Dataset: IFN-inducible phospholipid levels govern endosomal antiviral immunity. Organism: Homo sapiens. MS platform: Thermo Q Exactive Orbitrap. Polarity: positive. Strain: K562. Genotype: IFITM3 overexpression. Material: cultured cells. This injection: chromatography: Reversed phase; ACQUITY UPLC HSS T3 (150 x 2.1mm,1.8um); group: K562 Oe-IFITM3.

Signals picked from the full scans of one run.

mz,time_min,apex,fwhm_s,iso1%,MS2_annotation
608.0890,0.82,2.2e5,5,20,
405.0093,0.82,1.2e5,7,11,
664.1157,0.88,3.9e5,6,26,
345.0865,0.89,5.8e7,5,22,
613.1587,0.89,6.3e5,5,25,
131.7295,0.89,4.9e5,5,-,
212.0430,0.89,3.0e5,7,-,
225.2090,0.89,1.9e5,5,-,
306.0752,0.89,1.9e5,5,-,
428.0365,0.89,1.7e5,5,-,
438.8420,0.89,1.6e5,4,-,
218.9840,0.89,1.1e5,5,-,
131.0241,0.89,1.1e5,5,-,
300.0881,0.89,1.1e5,5,-,
333.0861,0.91,1.4e6,5,12,
416.8599,0.91,1.6e5,4,-,
373.9110,0.91,1.4e5,5,-,
142.1421,0.91,1.1e5,17,-,
148.0603,0.92,4.8e6,5,6,glutamic acid; C5H9NO4 [M+H]+
159.0416,0.92,1.0e6,4,3,
134.0448,0.92,6.7e5,4,5,
361.0815,0.92,5.8e5,5,21,
196.9610,0.92,2.9e5,4,-,
430.8615,0.92,2.2e5,5,-,
348.0700,0.92,2.1e5,5,13,
392.8815,0.92,1.8e5,5,-,
335.9316,0.92,1.8e5,5,-,
140.0106,0.92,1.6e5,4,-,
142.1227,0.92,1.5e5,12,-,
237.9547,0.92,1.3e5,5,-,
392.9146,0.92,1.1e5,4,-,
189.0868,0.92,1.1e5,3,-,
239.1057,0.94,3.6e7,3,8,
220.1178,0.94,4.5e6,4,-,pantothenic acid; C9H17NO5 [M+H]+
713.0660,0.94,2.7e6,4,-,
711.0690,0.94,2.2e6,4,-,
338.0499,0.94,2.0e6,3,-,
130.0499,0.94,1.7e6,5,-,
340.0471,0.94,1.6e6,3,-,
170.1538,0.94,5.7e5,10,-,
139.0501,0.94,3.1e5,3,-,
307.0834,0.94,1.6e5,3,-,
184.0732,0.94,5.3e6,3,-,Phosphocholine; C5H15NO4P [M]+
258.1099,0.94,4.3e6,3,-,C8H21NO6P+
262.9066,0.96,2.9e6,3,-,
261.0877,0.96,1.6e6,4,-,C8H18N2O4S [M+Na]+
164.9299,0.97,2.7e7,4,-,
142.9480,0.97,8.3e6,3,-,
220.9094,0.99,7.7e6,3,-,
442.8738,0.99,5.5e6,3,-,
444.8707,0.99,5.4e6,3,-,
222.9063,0.99,5.3e6,3,-,
420.8264,0.99,3.4e6,3,-,
302.9123,0.99,3.4e6,3,-,
502.8293,0.99,2.8e6,3,-,
418.8294,0.99,2.7e6,3,-,
360.8709,0.99,2.6e6,3,-,
283.0695,0.99,2.5e6,3,-,
362.8678,0.99,2.5e6,3,-,
304.9093,0.99,2.3e6,3,-,
500.8326,0.99,2.2e6,3,-,
280.8647,0.99,2.0e6,3,-,
302.8289,0.99,1.9e6,3,-,
278.8680,0.99,1.9e6,3,-,
304.8260,0.99,1.2e6,3,-,
246.8675,0.99,9.5e5,4,-,
224.9034,0.99,7.6e5,3,-,
191.0401,0.99,4.7e5,3,-,
244.9537,0.99,4.8e7,4,4,
466.9184,0.99,1.0e7,4,-,
384.9152,0.99,7.8e6,3,7,
548.9214,0.99,6.7e6,4,11,
468.9153,0.99,6.2e6,4,-,
326.9567,0.99,6.1e6,4,-,
524.8771,0.99,4.0e6,3,-,
526.8739,0.99,3.9e6,3,-,
606.8799,0.99,2.9e6,3,-,
608.8775,0.99,2.7e6,3,-,
326.8732,0.99,2.3e6,4,-,
328.9535,0.99,2.2e6,4,-,
162.9507,0.99,1.9e6,5,-,
772.8832,0.99,1.7e6,3,-,
230.9381,0.99,1.4e6,4,-,
852.8880,0.99,1.2e6,3,-,
528.8714,0.99,1.1e6,3,-,
854.8864,0.99,1.1e6,3,-,
328.8704,0.99,7.7e5,4,-,
388.9089,0.99,7.5e5,3,-,
630.8405,0.99,7.2e5,3,-,
304.8916,0.99,7.1e5,4,-,
534.9061,0.99,6.9e5,3,-,
564.8956,0.99,6.1e5,3,-,
299.0438,0.99,6.0e5,6,-,
634.9190,0.99,4.9e5,3,-,
232.9353,0.99,4.8e5,4,-,
396.9409,0.99,4.3e5,5,-,
490.9627,1.01,2.4e7,6,11,
408.9596,1.01,2.1e7,6,10,
630.9241,1.01,4.9e6,4,19,
712.9269,1.01,4.3e6,3,26,
794.9297,1.01,3.8e6,3,23,
260.9277,1.01,3.5e6,6,-,
876.9326,1.01,2.6e6,3,26,
476.9472,1.01,2.1e6,4,-,
186.9118,1.01,1.9e6,11,-,
394.9441,1.01,1.3e6,4,-,
724.9511,1.01,1.3e6,3,-,
262.9250,1.01,1.3e6,6,-,
1040.9381,1.01,1.1e6,3,-,
468.8976,1.01,1.0e6,6,-,
642.9482,1.01,9.6e5,3,-,
936.8886,1.01,8.3e5,3,-,
728.9003,1.01,7.0e5,3,-,
646.8979,1.01,6.7e5,3,-,
478.9442,1.01,6.5e5,4,-,
643.9461,1.01,6.5e5,3,-,
484.8893,1.01,5.8e5,3,-,
560.9469,1.01,5.4e5,4,-,
698.9108,1.01,5.4e5,3,-,
780.9143,1.01,5.0e5,3,-,
204.9223,1.01,4.6e5,10,-,
470.8946,1.01,4.2e5,6,-,
862.9159,1.01,3.9e5,3,-,
410.8730,1.01,2.6e5,4,-,
572.9657,1.02,1.8e7,4,16,
654.9684,1.02,1.4e7,4,17,
736.9711,1.02,1.2e7,4,22,
818.9740,1.02,8.7e6,4,22,
900.9769,1.02,5.6e6,4,24,
982.9800,1.02,3.1e6,4,29,
506.9368,1.02,2.3e6,6,-,
424.9335,1.02,2.3e6,5,-,
588.9397,1.02,2.2e6,5,-,
958.9353,1.02,1.9e6,3,-,
1064.9833,1.02,1.8e6,4,30,
558.9500,1.02,1.8e6,4,-,
670.9426,1.02,1.6e6,4,-,
640.9530,1.02,1.6e6,5,-,
752.9452,1.02,1.6e6,4,-,
722.9557,1.02,1.6e6,4,-,
172.9796,1.02,1.5e6,10,-,
804.9585,1.02,1.4e6,4,-,
508.9338,1.02,1.2e6,5,-,
960.9342,1.02,1.2e6,3,-,
695.9673,1.02,1.1e6,3,-,
584.9468,1.02,1.0e6,4,31,
886.9613,1.02,9.8e5,6,38,
806.9551,1.02,9.8e5,4,-,
426.9309,1.02,9.4e5,5,-,
613.9664,1.02,8.6e5,3,-,
550.9002,1.02,8.3e5,4,-,
590.9387,1.02,7.7e5,4,-,
625.9482,1.02,6.6e5,4,-,
1122.9424,1.02,6.2e5,3,-,
703.9560,1.02,6.0e5,2,-,
342.9306,1.02,5.9e5,4,-,
1042.9379,1.02,5.7e5,4,-,
232.1154,1.02,4.1e5,5,-,
810.9037,1.02,4.0e5,3,-,
970.9604,1.02,4.0e5,3,-,
492.9216,1.02,3.1e5,4,-,
268.9979,1.03,2.7e8,7,7,
433.0040,1.03,1.2e8,6,11,
515.0071,1.03,1.1e8,6,13,
351.0010,1.03,6.3e7,7,8,
597.0099,1.03,6.0e7,6,16,
254.9824,1.03,1.1e7,9,6,
418.9883,1.03,8.3e6,7,11,
146.0187,1.03,3.7e6,9,-,
834.9481,1.03,1.2e6,4,-,
707.9917,1.03,1.2e6,3,46,
871.9973,1.03,1.1e6,3,-,
789.9946,1.03,1.1e6,3,48,
231.6096,1.03,9.2e5,7,-,
1146.9870,1.03,8.4e5,3,41,
916.9502,1.03,7.6e5,4,-,
666.9485,1.03,6.8e5,3,-,
719.9732,1.03,6.7e5,5,-,
672.9425,1.03,6.4e5,3,-,
998.9533,1.03,6.4e5,3,-,
228.0217,1.03,6.3e5,7,-,
968.9636,1.03,6.1e5,4,-,
782.9858,1.03,5.7e5,3,-,
754.9431,1.03,5.6e5,4,-,
748.9525,1.03,5.6e5,3,-,
707.9503,1.03,5.4e5,3,-,
127.6926,1.03,5.4e5,6,-,
954.0013,1.03,5.3e5,3,-,
836.9487,1.03,5.1e5,3,-,
761.5166,1.03,4.9e5,5,-,
728.0002,1.03,4.7e5,5,-,
741.9847,1.03,4.5e5,4,-,
789.9528,1.03,4.5e5,4,-,
864.9890,1.03,4.3e5,4,-,
708.4931,1.03,4.2e5,4,128,
674.9763,1.03,4.2e5,3,-,
715.9789,1.03,4.2e5,3,-,
700.9832,1.03,4.0e5,5,-,
1050.9692,1.03,3.8e5,4,-,
597.4693,1.03,3.6e5,6,-,
1080.9560,1.03,3.3e5,4,-,
1228.9897,1.03,3.3e5,3,-,
946.9925,1.03,3.2e5,3,-,
830.9563,1.03,3.1e5,5,-,
872.4987,1.03,2.8e5,4,-,
633.9760,1.03,2.6e5,3,-,
186.9951,1.04,8.1e7,9,4,
679.0126,1.04,4.2e7,6,19,
761.0154,1.04,2.8e7,6,19,
284.9719,1.04,2.4e7,7,7,
843.0183,1.04,2.0e7,6,22,
448.9779,1.04,1.5e7,7,11,
530.9810,1.04,1.3e7,6,14,
925.0213,1.04,1.1e7,5,22,
366.9750,1.04,9.3e6,7,10,
500.9914,1.04,8.9e6,7,13,
1007.0244,1.04,7.4e6,4,25,
612.9838,1.04,7.1e6,5,16,
582.9944,1.04,6.4e6,7,17,
664.9971,1.04,5.4e6,7,18,
694.9865,1.04,5.0e6,5,16,
746.9999,1.04,4.0e6,7,22,
776.9894,1.04,3.5e6,5,20,
1089.0278,1.04,2.9e6,5,31,
858.9922,1.04,2.9e6,5,17,
336.9853,1.04,2.7e6,8,-,
940.9951,1.04,1.8e6,5,-,
993.0088,1.04,1.6e6,6,27,
555.9668,1.04,1.5e6,5,-,
1171.0314,1.04,1.5e6,4,26,
516.9655,1.04,1.3e6,6,-,
802.0170,1.04,1.3e6,4,49,
720.0141,1.04,1.2e6,4,54,
434.9622,1.04,1.1e6,7,-,
637.9697,1.04,1.1e6,5,-,
884.0191,1.04,1.0e6,4,-,
1253.0353,1.04,8.4e5,4,30,
638.0104,1.04,8.3e5,4,-,
843.5201,1.04,6.8e5,3,-,
604.9554,1.04,6.7e5,6,-,
797.9820,1.04,5.9e5,3,-,
1105.0010,1.04,5.6e5,5,-,
687.0000,1.04,5.5e5,5,-,
810.0043,1.04,5.4e5,4,-,
548.9572,1.04,5.3e5,6,-,
563.9541,1.04,5.2e5,6,-,
756.9801,1.04,5.1e5,3,-,
892.0063,1.04,5.0e5,3,-,
473.9641,1.04,4.9e5,6,-,
1048.0280,1.04,4.7e5,3,-,
823.9869,1.04,3.8e5,4,-,
905.9894,1.04,3.7e5,4,-,
838.9831,1.04,3.7e5,3,-,
1187.0037,1.04,3.6e5,3,-,
966.5254,1.04,2.9e5,3,-,
727.9618,1.04,2.7e5,5,-,
769.5044,1.04,2.5e5,3,-,
202.9690,1.06,5.9e6,7,5,
829.0027,1.06,3.3e6,7,25,
911.0055,1.06,2.2e6,6,23,
514.9242,1.06,1.9e6,7,-,
432.9210,1.06,1.9e6,9,-,
300.9460,1.06,1.2e6,6,-,
464.9519,1.06,1.1e6,6,-,
546.9549,1.06,1.1e6,6,-,
270.9562,1.06,1.1e6,9,-,
1022.9986,1.06,1.0e6,5,-,
1075.0124,1.06,8.2e5,6,32,
680.9716,1.06,7.7e5,6,-,
966.0228,1.06,6.1e5,3,-,
754.0076,1.06,5.5e5,3,-,
877.0106,1.06,5.4e5,3,-,
844.9767,1.06,5.2e5,6,-,
918.0132,1.06,5.1e5,3,-,
710.9606,1.06,4.9e5,3,-,
218.9430,1.06,4.8e5,5,-,
645.9566,1.06,4.7e5,3,-,
959.0142,1.06,4.6e5,3,-,
1157.0146,1.06,4.5e5,5,-,
713.0059,1.06,4.5e5,5,-,
638.4709,1.06,4.0e5,3,-,
801.9755,1.06,4.0e5,5,-,
926.9799,1.06,3.5e5,6,-,
795.5114,1.06,2.6e5,3,-,
874.9661,1.06,2.5e5,3,-,
240.9671,1.06,2.1e5,6,-,
492.9417,1.07,2.6e6,9,12,
574.9441,1.07,1.9e6,7,-,
760.9358,1.07,1.7e6,7,-,
410.9389,1.07,1.1e6,9,-,
598.9681,1.07,8.8e5,6,-,
382.9487,1.07,6.7e5,6,-,
628.9574,1.07,6.5e5,6,-,
762.9731,1.07,6.2e5,6,-,
656.9456,1.07,4.7e5,5,-,
352.9594,1.07,4.6e5,6,-,
630.9609,1.07,4.6e5,5,-,
589.9613,1.07,4.2e5,4,-,
136.9400,1.07,4.1e5,5,-,
612.9004,1.07,4.1e5,5,-,
486.9755,1.07,3.9e5,8,-,
814.9875,1.07,3.6e5,5,-,
732.9837,1.07,3.5e5,6,-,
792.9646,1.07,3.2e5,5,-,
802.9931,1.07,3.1e5,3,-,
896.9909,1.07,3.1e5,5,-,
866.9793,1.07,3.0e5,6,-,
720.9944,1.07,2.7e5,3,-,
526.9874,1.07,2.7e5,3,-,
858.9094,1.07,2.3e5,5,-,
1008.9813,1.07,2.3e5,5,-,
507.9578,1.07,2.3e5,5,-,
1060.9971,1.07,1.9e5,3,-,
256.9870,1.07,1.8e5,3,-,
500.9084,1.07,1.7e5,5,-,
268.9150,1.09,4.4e6,9,-,
328.9357,1.09,2.2e6,9,-,
366.8916,1.09,7.9e5,8,-,
620.9709,1.09,7.5e5,8,-,
702.9737,1.09,6.4e5,6,-,
784.9768,1.09,4.6e5,6,-,
650.9814,1.09,3.9e5,6,-,
567.9897,1.09,3.0e5,5,-,
590.9172,1.09,2.9e5,6,-,
530.8979,1.09,2.5e5,6,-,
978.9920,1.09,2.3e5,5,-,
448.8952,1.09,2.1e5,5,-,
478.9261,1.09,2.0e5,6,-,
559.0334,1.09,1.8e5,5,-,
560.9286,1.09,1.8e5,5,-,
634.8818,1.09,1.4e5,5,-,
562.9289,1.09,1.3e5,3,-,
538.9683,1.09,9.3e5,8,-,
508.9157,1.09,4.3e5,6,-,
344.9100,1.09,3.7e5,6,-,
556.9952,1.09,1.5e5,2,-,
554.9425,1.09,1.4e5,3,-,
202.8858,1.09,1.3e5,5,-,
246.9329,1.11,2.4e6,9,-,
292.9592,1.11,2.0e6,8,5,
456.9651,1.11,1.2e6,6,10,
374.9623,1.11,1.1e6,6,-,
180.9037,1.11,1.0e6,12,-,
470.8765,1.11,2.8e5,6,-,
183.9745,1.11,2.4e5,6,-,
552.8794,1.11,2.1e5,5,-,
524.9525,1.11,1.5e5,4,-,
472.9395,1.11,1.4e5,3,-,
472.9968,1.11,1.4e5,3,-,
390.9364,1.11,1.4e5,3,-,
254.8988,1.11,1.3e5,3,-,
716.8850,1.11,1.2e5,3,-,
306.9535,1.11,1.0e5,3,-,
128.9535,1.12,9.9e5,6,-,
388.8734,1.12,3.6e5,6,-,
306.8707,1.12,3.2e5,6,-,
308.9330,1.12,2.9e5,6,-,
344.9843,1.12,2.5e5,9,-,
390.9937,1.12,2.5e5,5,-,
144.9273,1.12,2.3e5,5,-,
262.9816,1.12,2.3e5,8,-,
495.0200,1.12,2.3e5,3,-,
363.9545,1.12,1.8e5,6,-,
281.9517,1.12,1.5e5,7,-,
226.9877,1.14,1.5e6,5,4,
331.0139,1.14,6.2e5,3,-,
167.0079,1.14,3.4e5,3,-,
284.9929,1.14,2.9e5,4,-,
448.9985,1.14,2.5e5,3,-,
242.9617,1.14,2.5e5,5,-,
249.0110,1.14,2.3e5,3,-,
413.0169,1.14,2.2e5,3,-,
577.0229,1.14,1.8e5,3,-,
308.9908,1.14,1.6e5,4,-,
144.9847,1.14,1.6e5,5,-,
613.0055,1.14,1.4e5,3,-,
173.0784,1.14,1.3e5,5,-,
206.0553,1.14,1.1e5,6,-,
217.1047,1.14,6.0e5,5,10,
184.0735,1.14,1.9e5,20,-,Phosphocholine; C5H15NO4P [M]+
140.1047,1.17,6.5e5,9,6,
261.1311,1.17,5.6e5,4,9,
277.1050,1.17,1.7e5,4,-,
140.0682,1.17,1.1e5,6,-,
202.1803,1.17,9.8e4,5,-,
154.1204,1.17,4.2e5,7,-,
305.1573,1.17,2.9e5,4,-,
157.0837,1.20,2.4e5,4,-,
289.1624,1.20,1.1e5,4,-,
226.1803,1.35,2.8e5,5,15,C13H24NO2+
266.1728,1.35,1.9e5,2,-,
244.1909,1.35,1.7e5,5,12,
130.1593,1.35,1.6e5,6,9,C8H20N+
210.1351,1.39,4.4e5,5,10,
382.8660,1.45,1.3e5,33,-,
316.2120,1.50,3.4e5,4,17,C16H30NO5+
183.0782,1.66,8.3e5,4,18,
159.0418,1.66,1.6e5,4,5,
155.0469,1.66,1.5e5,4,-,
485.3589,1.87,1.5e5,5,29,
